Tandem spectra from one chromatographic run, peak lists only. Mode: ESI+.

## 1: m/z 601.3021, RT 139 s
Peak m/z, Relative intensity
217.084, 157
230.954, 146
245.005, 547
263.207, 111
283.059, 195
300.931, 137
315.071, 180
363.991, 152
446.959, 211
457.397, 110
495.085, 409
496.099, 163
502.260, 144
505.929, 122
518.834, 149
533.027, 124
549.180, 135
554.884, 134
556.960, 145
581.818, 192
583.160, 999
584.030, 162

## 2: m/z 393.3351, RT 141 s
Peak m/z, Relative intensity
134.106, 170
211.094, 288
212.994, 139
225.022, 151
240.138, 153
267.164, 294
268.113, 999
269.098, 200
292.147, 118
313.106, 156
319.152, 117
334.078, 146
344.195, 119
348.983, 134
352.242, 143
373.149, 180
376.254, 507
376.813, 176
377.117, 174
377.990, 164
387.084, 142
391.095, 144

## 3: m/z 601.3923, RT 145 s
Peak m/z, Relative intensity
222.036, 85
225.979, 96
245.053, 139
283.002, 155
314.065, 111
334.067, 139
445.125, 156
484.126, 123
495.109, 494
496.102, 261
513.678, 112
527.174, 111
535.060, 110
536.100, 220
541.052, 162
542.188, 99
554.099, 125
565.204, 92
582.363, 171
583.109, 999
584.045, 107
584.491, 99

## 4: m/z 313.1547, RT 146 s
Peak m/z, Relative intensity
117.022, 393
141.990, 355
147.116, 341
177.127, 549
209.088, 999
212.054, 412
227.212, 756
237.182, 437
238.022, 409
252.243, 427
252.998, 317
254.084, 375
264.960, 393
266.035, 556
266.741, 368
267.146, 742
271.022, 506
277.090, 656
293.178, 682
295.067, 350
296.109, 683
297.092, 703

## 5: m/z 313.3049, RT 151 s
Peak m/z, Relative intensity
121.046, 220
159.116, 324
171.044, 791
172.115, 806
206.897, 338
219.115, 316
227.093, 525
229.228, 329
251.084, 518
256.996, 235
264.084, 220
267.231, 999
268.866, 505
269.709, 227
275.023, 336
276.900, 388
292.928, 333
294.956, 490
295.191, 673
295.959, 409
296.291, 611
297.076, 354

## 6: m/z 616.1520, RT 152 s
Peak m/z, Relative intensity
255.974, 405
273.928, 443
286.897, 536
290.928, 719
334.021, 999
335.120, 697
336.334, 610
342.117, 486
367.147, 459
378.932, 606
420.240, 381
470.053, 454
473.182, 427
520.963, 417
567.023, 506
570.618, 661
586.678, 503
587.469, 415
588.375, 452
591.161, 782
592.667, 390
597.744, 399

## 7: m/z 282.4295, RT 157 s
Peak m/z, Relative intensity
107.131, 141
127.167, 138
133.110, 163
137.072, 164
139.064, 115
149.076, 208
153.084, 105
163.076, 109
165.048, 109
175.058, 136
176.989, 312
221.178, 131
238.990, 129
245.110, 328
247.124, 738
248.196, 214
259.838, 194
263.087, 532
263.231, 102
263.996, 134
265.215, 999
266.301, 240

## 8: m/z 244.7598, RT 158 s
Peak m/z, Relative intensity
107.106, 359
145.083, 252
151.022, 248
166.959, 405
173.003, 752
179.089, 272
183.052, 599
185.171, 255
186.045, 598
186.222, 230
186.916, 524
188.053, 231
199.206, 816
200.126, 426
200.897, 349
201.183, 289
207.178, 241
215.185, 709
217.146, 999
225.155, 480
227.053, 291
242.990, 324

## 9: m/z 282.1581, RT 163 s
Peak m/z, Relative intensity
109.109, 273
121.126, 159
125.022, 86
145.022, 83
163.022, 145
177.080, 308
180.045, 139
181.024, 104
184.115, 128
191.186, 87
211.089, 185
214.053, 93
225.272, 85
245.172, 634
246.835, 97
247.191, 999
248.187, 221
252.940, 224
263.250, 360
264.142, 170
265.171, 672
266.109, 89

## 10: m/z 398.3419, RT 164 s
Peak m/z, Relative intensity
129.022, 177
169.042, 155
183.976, 180
215.085, 186
227.158, 164
273.932, 156
287.991, 227
310.120, 999
311.140, 186
328.163, 166
337.798, 172
338.118, 222
339.131, 192
349.096, 192
350.931, 435
357.720, 149
363.116, 260
375.920, 196
376.323, 184
379.208, 464
380.143, 203
381.146, 165

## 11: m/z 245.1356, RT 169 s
Peak m/z, Relative intensity
120.068, 609
145.128, 246
148.022, 103
160.180, 123
161.091, 343
162.991, 174
173.061, 177
175.101, 282
179.084, 104
182.906, 206
185.082, 195
185.897, 281
199.118, 999
201.011, 369
209.053, 102
215.147, 629
216.905, 97
217.100, 184
219.834, 128
223.771, 109
225.045, 636
227.068, 753

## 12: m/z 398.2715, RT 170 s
Peak m/z, Relative intensity
159.107, 249
212.184, 207
217.053, 225
269.209, 187
270.178, 192
271.174, 300
283.147, 248
307.164, 253
310.124, 999
324.086, 394
337.056, 184
338.169, 311
339.025, 378
357.686, 229
358.900, 220
363.242, 966
369.024, 188
379.116, 327
380.233, 223
382.144, 280
394.045, 634
396.100, 231

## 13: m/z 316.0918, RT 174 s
Peak m/z, Relative intensity
102.088, 999
106.959, 134
145.177, 197
177.084, 134
197.027, 201
223.960, 159
239.178, 209
243.241, 145
253.303, 215
255.055, 370
256.209, 166
258.116, 330
262.038, 183
273.003, 148
279.023, 221
284.959, 268
288.897, 191
289.865, 220
296.129, 284
297.137, 553
298.101, 147
299.874, 163

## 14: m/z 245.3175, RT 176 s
Peak m/z, Relative intensity
120.054, 370
122.871, 343
143.039, 405
144.151, 215
157.118, 146
159.084, 170
161.072, 381
174.044, 251
183.054, 167
185.057, 293
191.053, 142
199.076, 999
199.183, 193
201.124, 328
207.172, 155
209.146, 281
214.986, 360
215.218, 513
217.024, 519
225.213, 573
226.942, 355
227.137, 402

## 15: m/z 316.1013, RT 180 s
Peak m/z, Relative intensity
102.140, 999
104.022, 51
110.145, 58
123.090, 261
128.135, 176
169.053, 79
176.022, 42
184.085, 65
189.865, 78
203.116, 40
237.209, 54
254.999, 72
260.178, 54
268.168, 87
279.051, 65
293.022, 70
295.946, 48
296.268, 107
297.038, 153
299.052, 113
300.053, 45
303.084, 43

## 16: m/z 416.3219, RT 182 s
Peak m/z, Relative intensity
119.104, 151
154.867, 153
228.076, 483
245.085, 999
245.929, 171
268.015, 141
316.928, 115
340.305, 116
369.298, 120
385.180, 127
387.035, 128
389.303, 118
392.842, 152
397.128, 459
397.332, 182
397.756, 620
398.136, 164
399.235, 504
399.997, 376
401.210, 189
402.962, 128
407.022, 133

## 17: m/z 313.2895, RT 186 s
Peak m/z, Relative intensity
123.115, 416
145.031, 455
183.053, 964
198.053, 908
199.084, 726
200.003, 769
221.147, 410
229.067, 430
239.192, 518
243.022, 487
250.012, 560
255.992, 999
266.178, 382
267.099, 946
278.029, 442
281.024, 374
282.126, 597
294.068, 720
294.838, 567
295.292, 458
297.093, 679
298.146, 484

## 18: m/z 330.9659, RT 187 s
Peak m/z, Relative intensity
169.002, 127
172.928, 70
173.124, 40
174.865, 39
182.116, 79
212.022, 49
212.988, 48
216.178, 50
239.147, 43
244.272, 45
267.049, 73
268.022, 72
272.303, 55
280.835, 50
284.052, 79
310.741, 51
311.026, 202
312.149, 184
313.260, 999
313.918, 75
314.116, 37
314.300, 132

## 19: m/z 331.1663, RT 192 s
Peak m/z, Relative intensity
114.116, 48
145.178, 47
153.022, 43
169.001, 54
198.990, 50
241.053, 59
245.209, 80
266.959, 38
271.104, 41
272.710, 86
290.340, 60
295.038, 42
297.064, 61
300.866, 44
302.871, 62
304.040, 38
311.216, 109
311.897, 56
312.100, 40
313.223, 999
314.192, 213
328.087, 82

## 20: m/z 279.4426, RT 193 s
Peak m/z, Relative intensity
123.006, 512
125.084, 232
133.116, 458
162.926, 337
167.215, 495
169.157, 414
176.057, 419
177.149, 364
180.022, 857
183.053, 237
187.095, 414
188.022, 250
189.829, 489
201.898, 432
203.190, 448
205.159, 318
219.053, 999
233.059, 386
243.285, 213
259.742, 351
260.056, 443
262.041, 445

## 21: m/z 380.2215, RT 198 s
Peak m/z, Relative intensity
136.037, 346
185.038, 196
224.272, 214
248.113, 536
252.047, 163
253.170, 270
255.054, 170
268.006, 999
268.164, 198
269.062, 196
282.147, 173
295.139, 233
315.991, 175
318.866, 224
333.106, 184
334.071, 782
336.056, 164
337.011, 232
343.085, 285
344.181, 225
360.985, 375
363.015, 290

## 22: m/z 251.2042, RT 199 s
Peak m/z, Relative intensity
115.050, 73
122.929, 63
138.956, 268
163.115, 71
172.991, 65
174.023, 129
179.022, 99
181.022, 152
187.116, 115
190.959, 109
192.094, 94
206.073, 123
215.097, 464
220.991, 88
223.240, 74
228.865, 90
230.834, 62
231.108, 76
232.046, 81
233.084, 999
234.053, 61
241.053, 92

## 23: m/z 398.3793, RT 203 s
Peak m/z, Relative intensity
134.147, 167
148.054, 252
211.162, 239
232.897, 170
237.116, 207
310.071, 999
330.959, 180
331.897, 219
336.960, 183
338.122, 276
350.959, 173
360.959, 226
374.272, 202
378.790, 202
379.182, 386
380.099, 758
381.167, 209
382.120, 255
384.397, 175
389.366, 174
392.000, 204
393.100, 217

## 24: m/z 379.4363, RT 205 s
Peak m/z, Relative intensity
136.082, 244
209.084, 314
231.147, 224
242.937, 193
248.075, 791
252.039, 205
253.143, 340
268.093, 188
307.208, 254
309.203, 578
319.288, 341
323.178, 196
330.967, 189
332.026, 309
334.080, 999
339.998, 234
350.008, 245
358.086, 239
359.962, 209
361.123, 235
361.929, 308
363.112, 343

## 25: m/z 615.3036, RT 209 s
Peak m/z, Relative intensity
225.991, 322
330.867, 312
334.008, 623
334.273, 514
348.304, 425
456.054, 327
488.542, 332
491.102, 451
509.018, 999
510.077, 361
516.105, 506
516.940, 373
527.301, 340
557.181, 315
569.161, 441
579.078, 623
580.163, 322
582.202, 326
583.137, 343
597.055, 736
598.919, 435
599.177, 486

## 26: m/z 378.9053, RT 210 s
Peak m/z, Relative intensity
133.092, 379
171.062, 416
213.093, 374
233.973, 436
251.098, 503
253.172, 981
289.928, 453
293.167, 634
318.241, 461
319.808, 371
323.942, 383
331.989, 370
334.087, 999
346.084, 569
357.179, 365
359.071, 439
360.018, 519
360.257, 367
360.986, 496
361.207, 434
361.927, 568
363.424, 378

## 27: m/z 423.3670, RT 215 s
Peak m/z, Relative intensity
175.147, 243
211.108, 198
254.959, 229
265.140, 181
313.249, 249
317.031, 175
336.148, 395
360.991, 284
363.798, 206
364.031, 194
365.097, 200
376.037, 182
379.002, 512
382.397, 240
388.814, 322
391.939, 197
405.161, 999
405.835, 258
406.088, 183
407.204, 425
408.273, 199
421.772, 253

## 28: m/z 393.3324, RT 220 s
Peak m/z, Relative intensity
203.992, 24
216.060, 387
217.149, 34
230.073, 51
246.009, 28
251.138, 30
266.976, 21
268.155, 59
300.057, 999
301.059, 256
301.981, 21
333.064, 109
334.088, 23
343.085, 77
344.038, 24
361.041, 260
362.051, 36
374.210, 31
375.088, 372
376.078, 75

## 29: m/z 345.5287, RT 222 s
Peak m/z, Relative intensity
169.013, 134
313.045, 999
314.066, 243
327.106, 93
328.156, 27

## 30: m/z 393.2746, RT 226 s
Peak m/z, Relative intensity
216.033, 384
267.191, 295
268.079, 549
269.212, 194
287.986, 147
292.222, 145
295.056, 107
300.038, 999
301.147, 346
332.016, 237
333.058, 400
334.183, 137
335.116, 371
343.078, 203
361.021, 184
362.112, 231
371.898, 143
372.454, 177
374.052, 144
375.135, 519
376.263, 244
377.116, 224

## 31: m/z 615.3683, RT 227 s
Peak m/z, Relative intensity
199.011, 57
210.086, 34
234.976, 60
244.121, 67
245.087, 84
334.132, 57
353.148, 48
410.024, 42
459.172, 67
461.130, 42
473.189, 62
491.104, 206
492.114, 73
509.109, 999
510.112, 277
516.131, 129
579.103, 115
595.893, 43
596.203, 49
597.094, 502
598.121, 169
599.128, 35

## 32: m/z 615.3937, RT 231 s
Peak m/z, Relative intensity
245.068, 309
323.147, 131
334.126, 404
335.197, 139
336.148, 159
485.053, 162
491.093, 189
492.142, 256
502.018, 157
509.137, 999
510.048, 175
556.118, 134
557.191, 136
558.836, 131
560.834, 132
567.977, 128
595.961, 429
596.768, 255
597.118, 474
598.003, 442
605.458, 165
606.471, 134

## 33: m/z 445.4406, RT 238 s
Peak m/z, Relative intensity
133.061, 999
145.023, 877
177.083, 352
177.990, 334
189.033, 532
195.160, 473
215.009, 329
233.041, 300
239.093, 588
241.741, 383
251.026, 520
296.102, 303
339.166, 451
354.000, 324
357.158, 662
388.104, 375
401.045, 520
413.125, 337
425.988, 466
427.200, 885
428.060, 438
429.025, 652

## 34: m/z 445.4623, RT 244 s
Peak m/z, Relative intensity
133.030, 596
177.116, 305
208.012, 330
239.082, 770
251.089, 302
265.312, 345
285.044, 359
295.090, 277
310.072, 326
334.941, 246
339.156, 491
357.118, 259
401.133, 311
409.108, 287
410.009, 357
414.096, 264
421.016, 397
425.946, 473
426.928, 250
427.179, 785
428.201, 928
429.186, 999

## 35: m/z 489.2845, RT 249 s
Peak m/z, Relative intensity
145.082, 243
177.064, 999
195.050, 168
215.030, 455
220.956, 470
239.093, 559
251.080, 246
252.021, 192
259.085, 324
283.056, 369
295.133, 739
327.236, 182
339.111, 544
383.220, 391
401.172, 599
444.060, 226
445.188, 918
452.886, 162
465.314, 176
470.048, 397
471.100, 551
472.137, 357

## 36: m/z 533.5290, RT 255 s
Peak m/z, Relative intensity
171.049, 250
177.054, 727
195.071, 290
215.115, 465
221.041, 283
233.015, 302
239.102, 482
251.048, 436
283.070, 230
295.099, 342
339.153, 492
383.148, 397
401.126, 307
427.207, 784
445.168, 999
446.174, 370
471.159, 220
489.152, 637
490.336, 200
514.819, 256
515.154, 365
515.377, 206

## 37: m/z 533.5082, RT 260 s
Peak m/z, Relative intensity
177.074, 774
189.078, 250
215.127, 476
221.083, 340
233.047, 218
239.057, 255
251.038, 306
265.028, 245
283.104, 363
295.124, 293
339.155, 487
445.253, 999
446.181, 292
486.908, 250
489.142, 532
499.970, 213
501.151, 234
501.962, 244
514.101, 376
514.712, 409
515.081, 272
516.096, 281

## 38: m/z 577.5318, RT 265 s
Peak m/z, Relative intensity
176.966, 716
215.124, 422
221.153, 535
231.272, 272
233.180, 347
239.061, 663
283.083, 468
295.093, 629
304.040, 377
339.017, 264
347.022, 372
379.991, 277
399.147, 250
424.991, 417
432.158, 246
489.171, 999
533.235, 623
534.174, 296
535.181, 242
558.030, 306
558.209, 522
559.244, 745

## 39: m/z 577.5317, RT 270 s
Peak m/z, Relative intensity
176.999, 514
215.067, 486
295.138, 351
397.973, 297
414.146, 402
415.942, 339
446.167, 312
454.142, 439
455.893, 256
488.848, 403
489.251, 467
528.174, 360
530.964, 331
533.255, 999
539.900, 388
540.959, 448
542.040, 699
545.143, 344
558.134, 600
558.997, 286
559.906, 339
561.115, 671

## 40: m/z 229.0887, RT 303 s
Peak m/z, Relative intensity
142.923, 32
157.159, 52
158.084, 134
167.116, 26
169.083, 46
171.113, 257
172.053, 175
180.993, 393
183.052, 41
185.082, 37
187.803, 49
193.052, 33
209.124, 999
209.897, 199
210.090, 174
211.084, 134

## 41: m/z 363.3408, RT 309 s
Peak m/z, Relative intensity
151.164, 75
157.151, 78
195.089, 78
239.222, 84
241.077, 104
251.099, 550
253.120, 76
264.804, 58
275.045, 76
289.741, 61
301.092, 725
302.122, 85
317.909, 149
319.027, 416
320.070, 64
326.184, 127
343.835, 64
344.081, 75
344.710, 87
345.042, 999
345.426, 74
346.115, 227

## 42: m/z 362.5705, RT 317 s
Peak m/z, Relative intensity
249.052, 54
251.085, 47
273.020, 80
274.067, 49
275.006, 51
293.209, 34
299.160, 255
300.092, 60
301.175, 69
303.022, 50
317.069, 999
318.099, 256
319.104, 96
326.206, 229
327.307, 76
343.090, 328
343.757, 27
344.051, 133
344.197, 37
345.123, 105
345.710, 41
348.897, 40

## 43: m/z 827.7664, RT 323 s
Peak m/z, Relative intensity
291.089, 429
292.115, 62
559.195, 999
560.186, 231
561.156, 57

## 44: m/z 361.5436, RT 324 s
Peak m/z, Relative intensity
247.028, 43
247.960, 32
273.016, 37
276.022, 51
283.111, 36
291.053, 34
299.065, 167
300.803, 38
305.247, 34
307.053, 44
313.975, 39
317.080, 999
318.087, 161
319.181, 144
323.022, 50
324.147, 42
326.237, 114
340.991, 34
343.077, 108
343.255, 51
343.651, 34
345.100, 222

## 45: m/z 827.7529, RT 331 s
Peak m/z, Relative intensity
291.085, 380
292.132, 69
559.204, 999
560.154, 242
561.215, 24
807.224, 25
807.889, 24
809.164, 35
810.249, 30

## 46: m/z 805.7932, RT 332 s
Peak m/z, Relative intensity
269.140, 684
381.139, 341
398.188, 89
479.220, 89
519.224, 250
537.191, 999
538.171, 321
646.432, 88
664.367, 89
693.052, 106
737.849, 132
739.098, 118
744.141, 97
760.034, 133
766.337, 89
770.140, 178
782.804, 91
786.211, 281
787.048, 162
787.396, 442
787.970, 124
788.369, 179

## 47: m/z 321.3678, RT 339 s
Peak m/z, Relative intensity
135.096, 51
167.043, 114
175.040, 84
181.083, 51
207.081, 64
211.000, 142
215.052, 79
233.038, 79
257.065, 138
259.236, 156
261.024, 999
262.026, 135
263.942, 81
275.076, 376
275.265, 127
276.192, 90
277.030, 105
278.103, 79
285.067, 105
302.057, 233
303.083, 394
304.217, 53

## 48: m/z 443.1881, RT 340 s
Peak m/z, Relative intensity
205.067, 207
240.031, 100
283.099, 102
285.123, 449
286.127, 145
287.015, 265
307.128, 148
311.136, 123
323.189, 167
325.067, 116
382.183, 107
385.076, 122
389.176, 120
395.097, 110
405.174, 253
406.112, 176
407.183, 159
423.218, 670
424.179, 452
425.251, 999
426.207, 404
441.244, 140

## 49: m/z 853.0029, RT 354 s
Peak m/z, Relative intensity
380.307, 22
398.321, 177
399.365, 60
560.358, 28
561.400, 21
706.420, 999
707.366, 351
708.343, 90

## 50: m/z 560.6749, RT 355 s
Peak m/z, Relative intensity
157.133, 22
366.275, 97
367.225, 46
380.279, 103
398.284, 999
399.274, 236

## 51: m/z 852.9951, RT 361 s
Peak m/z, Relative intensity
380.237, 23
398.345, 234
399.306, 58
560.352, 39
706.396, 999
707.383, 486
708.416, 108

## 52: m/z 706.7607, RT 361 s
Peak m/z, Relative intensity
380.358, 46
381.055, 31
398.315, 324
399.318, 114
560.335, 999
561.293, 281
562.340, 91

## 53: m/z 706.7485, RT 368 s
Peak m/z, Relative intensity
366.217, 43
379.056, 120
380.122, 77
380.352, 58
381.090, 118
382.075, 45
383.131, 40
398.323, 562
399.293, 114
400.314, 33
560.327, 999
561.309, 376
562.332, 46
686.178, 25
687.227, 79
688.409, 49
689.118, 35
689.356, 24
690.185, 26

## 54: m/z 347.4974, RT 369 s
Peak m/z, Relative intensity
285.143, 999
286.160, 166
303.140, 148
304.156, 30
329.124, 131
330.089, 25

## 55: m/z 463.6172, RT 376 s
Peak m/z, Relative intensity
251.082, 35
283.140, 46
285.109, 51
301.112, 248
303.203, 29
327.130, 53
328.034, 31
329.133, 196
343.158, 34
345.140, 999
346.132, 200
347.142, 333
348.123, 34
401.175, 127
403.173, 89
419.251, 175
420.117, 40
421.191, 29
426.241, 27
445.201, 121
446.166, 33
447.142, 128

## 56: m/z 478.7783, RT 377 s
Peak m/z, Relative intensity
315.068, 81
318.098, 59
343.135, 356
344.173, 127
345.132, 287
346.073, 134
347.153, 291
359.094, 519
360.083, 58
361.110, 999
362.167, 177
363.126, 79
378.134, 55
419.226, 72
433.123, 78
434.167, 70
435.183, 86
459.199, 219
460.091, 158
461.086, 126
461.300, 101
462.184, 119

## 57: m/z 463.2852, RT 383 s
Peak m/z, Relative intensity
251.016, 284
287.075, 30
299.130, 37
301.089, 42
327.107, 43
329.065, 21
343.113, 172
344.135, 65
345.111, 999
346.110, 167
347.125, 272
399.165, 55
400.140, 24
401.175, 39
402.105, 25
417.188, 48
418.256, 23
419.178, 31
443.224, 49
445.174, 104
446.166, 35
447.217, 35

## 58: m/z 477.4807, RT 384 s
Peak m/z, Relative intensity
157.000, 24
291.147, 25
292.053, 27
318.135, 47
319.072, 63
341.095, 60
343.146, 267
344.166, 70
345.134, 100
359.087, 211
360.093, 75
361.125, 999
379.859, 28
417.084, 32
433.080, 24
439.187, 26
457.198, 49
458.110, 85
458.264, 25
459.121, 276
460.077, 63
461.048, 47

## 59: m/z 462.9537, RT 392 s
Peak m/z, Relative intensity
251.057, 163
252.017, 22
283.202, 30
299.141, 298
300.146, 63
301.094, 42
327.080, 35
343.075, 209
344.104, 55
345.109, 999
346.107, 209
347.074, 97
391.102, 22
400.122, 25
403.141, 57
417.165, 23
419.199, 69
425.076, 22
443.277, 122
444.152, 37
445.237, 73
446.133, 33

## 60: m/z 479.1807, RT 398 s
Peak m/z, Relative intensity
257.137, 136
259.133, 57
281.087, 57
303.128, 461
333.119, 57
343.082, 528
344.155, 114
345.101, 168
349.042, 100
359.064, 272
360.170, 106
361.134, 999
362.109, 222
363.106, 59
432.088, 75
434.070, 74
441.220, 79
459.240, 340
460.196, 270
461.179, 170
461.358, 55
462.156, 77

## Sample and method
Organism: Fungi
Instrument: amaZon X
Preparation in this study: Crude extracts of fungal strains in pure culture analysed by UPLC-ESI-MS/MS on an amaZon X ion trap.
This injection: setting: root endosphere isolate; method: UPLC-ESI-MS/MS, amaZon X; material: crude extract of pure fungal culture
Data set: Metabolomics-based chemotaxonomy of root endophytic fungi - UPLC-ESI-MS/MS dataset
